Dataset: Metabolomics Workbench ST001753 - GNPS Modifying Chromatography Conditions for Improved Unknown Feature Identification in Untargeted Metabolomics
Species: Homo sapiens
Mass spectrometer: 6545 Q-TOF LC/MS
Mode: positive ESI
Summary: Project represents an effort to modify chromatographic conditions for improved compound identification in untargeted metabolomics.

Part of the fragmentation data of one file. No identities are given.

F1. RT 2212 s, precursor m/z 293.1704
++++ (above 50% of base peak):
81.0706	209.0838	293.1690	148.1243	246.8371	203.8485	187.0963
+++ (20-50%):
233.0040	71.0485	227.1179	262.0972	139.0737	229.1169	234.8213	188.9094	177.0880	97.0626	275.2070	123.9813	168.0996	213.8979	134.9888	189.0568	112.0861	123.1193	207.0659	222.0810	122.9520	109.0674
++ (5-20%):
218.8683	83.0106	213.1307	196.1252	249.9398	123.0798	183.1124

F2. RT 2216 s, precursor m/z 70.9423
++++ (above 50% of base peak):
70.9415
+++ (20-50%):
43.0540	53.9397	53.0384
++ (5-20%):
42.0447	44.0575

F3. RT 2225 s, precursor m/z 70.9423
++++ (above 50% of base peak):
70.9422	53.9393	56.0512	43.0557
+++ (20-50%):
44.0491
++ (5-20%):
42.6054	56.0794
+ (below 5%):
42.6147

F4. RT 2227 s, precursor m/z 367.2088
++++ (above 50% of base peak):
367.2073
++ (5-20%):
97.0652	164.0693	100.1125	168.8871	351.1844	193.0795	205.1169	349.1927	196.9749	105.0315	324.0014	349.1584	181.0060	264.9829	307.2465	279.1911	69.0700	271.0745	241.1574	187.1105	307.0323	331.8202	221.1588	243.1149	163.1127	191.0861	175.1134	97.1028	172.8592	86.0985	323.2632	243.1376	111.0394	161.1016	307.1443

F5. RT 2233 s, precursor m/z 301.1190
++++ (above 50% of base peak):
255.1109	164.8716	241.0963	85.0280
+++ (20-50%):
283.1006	187.0348	151.0950	227.1163	116.0573	161.1312	238.1111	145.0978	165.8736	180.8996
++ (5-20%):
122.0605	283.1981	266.0987	88.0380	197.8690	222.8828	71.0476	226.9092	259.0512	214.0563	137.0971	226.0649	205.0995	185.1318	181.8764	199.1420	242.8827	51.9401	43.0172	255.1626	210.9979	72.0802

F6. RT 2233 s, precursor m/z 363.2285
++++ (above 50% of base peak):
57.0328	181.0963	81.0690	292.1984	309.2012	109.0643	215.1098	139.1082	107.0488	121.1021	291.1925	215.0701	229.7941	129.0905	121.0600	236.1182	201.1218	79.0564	83.0833
+++ (20-50%):
191.1049	315.1356	123.1130	345.1796	275.1064	273.0079	221.1514	219.0994	161.1291	84.0444	202.0336	330.8151	133.0992	301.1529	229.0715	202.0860	245.0226

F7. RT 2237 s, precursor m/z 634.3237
++++ (above 50% of base peak):
70.0653
+++ (20-50%):
110.0717	86.0956	605.7905	419.2377	616.3044	213.0829
++ (5-20%):
485.2089	606.3068	634.3194	72.0821	618.7448	503.2186	187.1224	44.0501	379.6758	447.2268	469.2364	479.1786	459.2572	595.4837	540.6116	220.0877	612.7239	617.3394	616.2275	210.1221	516.6239	557.2899	515.2546	229.1489	464.2182

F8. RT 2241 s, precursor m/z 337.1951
++++ (above 50% of base peak):
337.1958
+++ (20-50%):
181.0853	319.1848	237.1439	221.1116	131.0682
++ (5-20%):
154.9757	85.0275	134.1042	257.7944	86.0336	172.8602	67.0550	265.1588	182.0880	175.1175	225.1237	213.1268	170.1085	273.1330	251.0261	279.1477	133.9816	285.1067	319.1484	277.1208	294.1020	257.2954	133.1000	261.1420	245.2251	103.0280	147.1139	145.0963	251.1105	180.0147

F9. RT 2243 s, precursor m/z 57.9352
++++ (above 50% of base peak):
57.9347
++ (5-20%):
43.0422	42.0344
+ (below 5%):
43.0647

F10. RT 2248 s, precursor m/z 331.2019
++++ (above 50% of base peak):
121.0406	81.0687	93.0679	70.0629	187.1439	57.0715	255.1076	114.0925	86.0953
+++ (20-50%):
121.0984	189.0137	269.0388	85.1011	183.1016	141.0662	161.1314	195.0417	254.1157	253.1859	253.8697	137.0439	272.1118	313.1229	95.0593	283.2021	256.9376	175.1069	91.0021	197.0650	173.0972	97.0999	306.0542	161.0957	129.1006	256.9559	258.8871

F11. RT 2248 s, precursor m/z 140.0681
++++ (above 50% of base peak):
54.9473
+++ (20-50%):
83.9297
++ (5-20%):
51.9402	67.9346	95.9725	98.9354	53.9391	94.9419	53.0003	40.9710	94.0606
+ (below 5%):
41.0397	98.9596	72.9358	42.0329	98.0651	68.9443	50.9523	112.0353	57.9357	96.0741

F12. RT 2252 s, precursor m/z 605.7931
++++ (above 50% of base peak):
605.7899	110.0718	419.2396
+++ (20-50%):
70.0645	499.7488	175.1182	500.2517	549.7867	350.1449
++ (5-20%):
421.1818	166.0579	209.1006	251.1469	352.1270	162.0977	556.2936	86.0979	71.0687	151.1200	492.2212	225.0922	540.2693	578.3082	177.0880	113.0876	404.8692	185.0954	281.0844	589.4805	541.2729	596.7949	359.2072	181.1035	583.8164	253.0934	500.7606
